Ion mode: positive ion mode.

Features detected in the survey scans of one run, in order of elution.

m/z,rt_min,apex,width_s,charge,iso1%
457.324,17.14,1.7e1,4,-,-
304.295,17.14,1.6e1,4,-,-
505.432,17.14,1.6e1,8,-,-
257.133,17.14,1.4e1,4,-,-
565.545,17.15,5.3e1,6,-,-
546.496,17.15,3.5e1,3,-,-
533.467,17.15,3.3e1,4,-,-
685.198,17.15,3.0e1,9,-,-
756.713,17.15,2.3e1,4,-,-
537.912,17.15,2.2e1,7,-,-
149.931,17.15,1.7e1,4,-,-
124.085,17.15,1.5e1,7,-,-
687.192,17.16,1.6e1,5,-,-
259.152,17.16,1.6e1,7,-,-
792.729,17.16,1.2e1,4,-,-
522.490,17.17,5.5e1,11,-,-
535.498,17.17,3.8e1,21,-,-
677.670,17.17,3.6e1,5,-,-
859.592,17.17,3.6e1,4,-,-
597.501,17.17,2.6e1,9,-,-
634.876,17.17,2.2e1,6,-,-
197.972,17.17,1.8e1,14,-,-
509.483,17.17,1.7e1,6,-,-
847.665,17.17,1.4e1,4,-,-
598.821,17.17,1.1e1,4,-,-
588.534,17.17,5.6e1,11,-,-
647.612,17.17,5.4e1,5,-,-
577.538,17.17,5.2e1,12,-,-
682.636,17.17,4.9e1,6,-,-
673.636,17.17,4.2e1,9,-,-
583.597,17.17,4.1e1,6,-,-
696.647,17.17,4.0e1,3,-,-
859.605,17.17,3.6e1,4,-,-
304.969,17.17,3.4e1,14,-,-
653.560,17.17,2.6e1,6,-,-
754.717,17.17,2.3e1,7,-,-
491.428,17.17,1.8e1,5,-,-
275.158,17.17,1.8e1,6,-,-
631.590,17.18,5.6e1,16,-,-
584.603,17.18,3.7e1,17,-,-
539.529,17.18,3.5e1,2,-,-
960.553,17.18,3.1e1,5,-,-
466.421,17.18,2.0e1,7,-,-
702.855,17.18,1.9e1,2,-,-
170.098,17.18,1.6e1,9,-,-
844.740,17.18,1.4e1,7,-,-
560.511,17.19,4.9e1,7,-,-
675.647,17.19,4.4e1,11,-,-
601.533,17.19,4.2e1,32,-,-
542.561,17.19,3.3e1,5,-,-
519.466,17.19,2.2e1,6,-,-
103.957,17.19,1.9e1,15,-,-
136.021,17.19,1.4e1,7,-,-
744.727,17.20,4.2e1,7,-,-
549.499,17.20,3.6e1,5,-,-
570.592,17.20,3.3e1,4,-,-
525.517,17.20,2.9e1,10,-,-
186.146,17.20,2.6e1,10,-,-
527.525,17.20,2.1e1,4,-,-
828.717,17.20,1.5e1,6,-,-
563.526,17.21,4.3e1,19,-,-
661.643,17.21,4.0e1,5,-,-
627.563,17.21,3.8e1,5,-,-
182.190,17.21,3.5e1,16,-,-
712.657,17.21,3.4e1,6,-,-
498.497,17.21,2.9e1,9,-,-
359.238,17.21,2.2e1,5,-,-
197.975,17.21,2.0e1,16,-,-
555.454,17.21,1.7e1,8,-,-
391.286,17.21,1.4e1,6,-,-
362.923,17.22,4.6e1,7,-,-
655.580,17.22,3.5e1,3,-,-
566.892,17.22,2.7e1,7,-,-
484.485,17.22,2.7e1,3,-,-
339.341,17.22,2.1e1,4,-,-
629.563,17.23,5.2e1,29,-,-
649.639,17.23,5.1e1,8,-,-
422.336,17.23,3.8e1,8,-,-
671.613,17.23,3.3e1,5,-,-
641.559,17.23,3.2e1,4,-,-
748.742,17.23,3.1e1,4,-,-
530.831,17.23,2.3e1,6,-,-
543.459,17.23,1.7e1,4,-,-
507.469,17.23,1.7e1,3,-,-
718.695,17.23,5.1e1,13,-,-
657.603,17.23,4.0e1,15,-,-
487.360,17.23,3.8e1,13,-,-
572.511,17.23,3.6e1,6,-,-
215.123,17.23,3.4e1,10,-,-
532.479,17.23,3.3e1,9,-,-
703.698,17.23,3.0e1,3,-,-
773.785,17.23,2.6e1,3,-,-
545.474,17.23,2.5e1,8,-,-
654.678,17.23,2.5e1,3,-,-
102.091,17.23,2.2e1,6,-,-
853.465,17.23,1.2e1,5,-,-
598.623,17.24,2.9e1,4,-,-
541.539,17.24,2.6e1,6,-,-
326.877,17.24,2.5e1,10,-,-
705.827,17.24,1.5e1,4,-,-
589.536,17.25,5.5e1,25,-,-
581.577,17.25,5.4e1,6,-,-
684.629,17.25,5.2e1,6,-,-
700.648,17.25,4.7e1,5,-,-
560.504,17.25,4.7e1,5,-,-
508.479,17.25,4.1e1,19,-,-
684.202,17.25,1.2e1,3,-,-
273.165,17.26,5.4e1,24,-,-
561.513,17.26,4.0e1,10,-,-
531.378,17.26,3.9e1,8,-,-
601.546,17.26,3.8e1,3,-,-
700.667,17.26,3.8e1,6,-,-
539.536,17.26,3.6e1,4,-,-
679.690,17.26,2.8e1,4,-,-
626.659,17.26,2.2e1,5,-,-
743.691,17.26,1.8e1,6,-,-
103.954,17.26,1.2e1,5,-,-
708.711,17.27,4.4e1,3,-,-
546.491,17.27,3.7e1,7,-,-
585.499,17.27,3.0e1,9,-,-
715.675,17.27,2.7e1,5,-,-
331.206,17.27,1.7e1,9,-,-
670.614,17.28,5.3e1,16,-,-
637.631,17.28,5.1e1,10,-,-
802.772,17.28,2.6e1,3,-,-
511.494,17.28,2.3e1,8,-,-
516.446,17.28,1.5e1,8,-,-
575.527,17.28,3.6e1,4,-,-
724.674,17.28,3.1e1,5,-,-
691.692,17.28,2.8e1,4,-,-
509.482,17.28,2.6e1,4,-,-
399.310,17.29,5.2e1,5,-,-
526.526,17.29,4.8e1,9,-,-
565.550,17.29,4.3e1,5,-,-
659.614,17.29,4.2e1,15,-,-
512.513,17.29,4.2e1,20,-,-
712.677,17.29,3.3e1,5,-,-
728.693,17.29,2.8e1,4,-,-
533.473,17.29,2.7e1,6,-,-
616.476,17.29,2.6e1,4,-,-
569.846,17.29,1.8e1,9,-,-
112.084,17.29,1.1e1,5,-,-
667.608,17.30,3.6e1,5,-,-
687.644,17.30,3.3e1,6,-,-
559.495,17.30,3.2e1,5,-,-
730.720,17.30,3.2e1,5,-,-
725.659,17.30,2.3e1,2,-,-
619.430,17.30,2.2e1,10,-,-
505.449,17.30,2.2e1,9,-,-
495.451,17.30,1.9e1,8,-,-
478.432,17.30,1.6e1,3,-,-
688.650,17.31,5.7e1,3,-,-
661.633,17.31,5.0e1,7,-,-
534.493,17.31,4.3e1,16,-,-
673.625,17.31,3.8e1,2,-,-
557.586,17.31,1.3e1,6,-,-
559.362,17.31,1.2e1,5,-,-
112.089,17.31,9.9e0,6,-,-
565.540,17.32,5.8e1,33,-,-
621.602,17.32,5.4e1,3,-,-
718.706,17.32,4.7e1,7,-,-
442.305,17.32,4.2e1,8,-,-
599.523,17.32,4.1e1,5,-,-
532.472,17.32,3.4e1,5,-,-
545.483,17.32,2.4e1,4,-,-
527.530,17.32,2.3e1,5,-,-
427.299,17.32,2.0e1,8,-,-
301.149,17.32,1.6e1,6,-,-
455.314,17.33,3.9e1,4,-,-
520.476,17.33,3.8e1,12,-,-
525.508,17.33,3.0e1,9,-,-
555.550,17.33,2.6e1,5,-,-
514.522,17.33,2.5e1,13,-,-
705.810,17.33,2.1e1,4,-,-
471.329,17.33,2.1e1,4,-,-
519.451,17.33,2.0e1,4,-,-
530.839,17.33,1.7e1,7,-,-
647.444,17.33,1.6e1,4,-,-
574.529,17.34,5.7e1,18,-,-
443.324,17.34,4.5e1,7,-,-
684.627,17.34,4.1e1,3,-,-
586.516,17.34,3.6e1,10,-,-
572.506,17.34,3.6e1,6,-,-
566.882,17.34,3.5e1,11,-,-
573.504,17.34,3.2e1,7,-,-
511.503,17.34,2.2e1,6,-,-
959.579,17.34,1.9e1,6,-,-
838.829,17.34,1.8e1,6,-,-
673.889,17.34,1.8e1,5,-,-
654.693,17.34,1.8e1,6,-,-
784.761,17.34,1.6e1,6,-,-
576.925,17.34,1.5e1,5,-,-
365.885,17.34,1.3e1,2,-,-
704.688,17.34,5.4e1,11,-,-
642.585,17.34,5.2e1,7,-,-
637.643,17.34,4.8e1,6,-,-
469.920,17.34,4.4e1,15,-,-
215.125,17.34,3.2e1,7,-,-
605.896,17.34,2.8e1,8,-,-
581.571,17.35,5.1e1,4,-,-
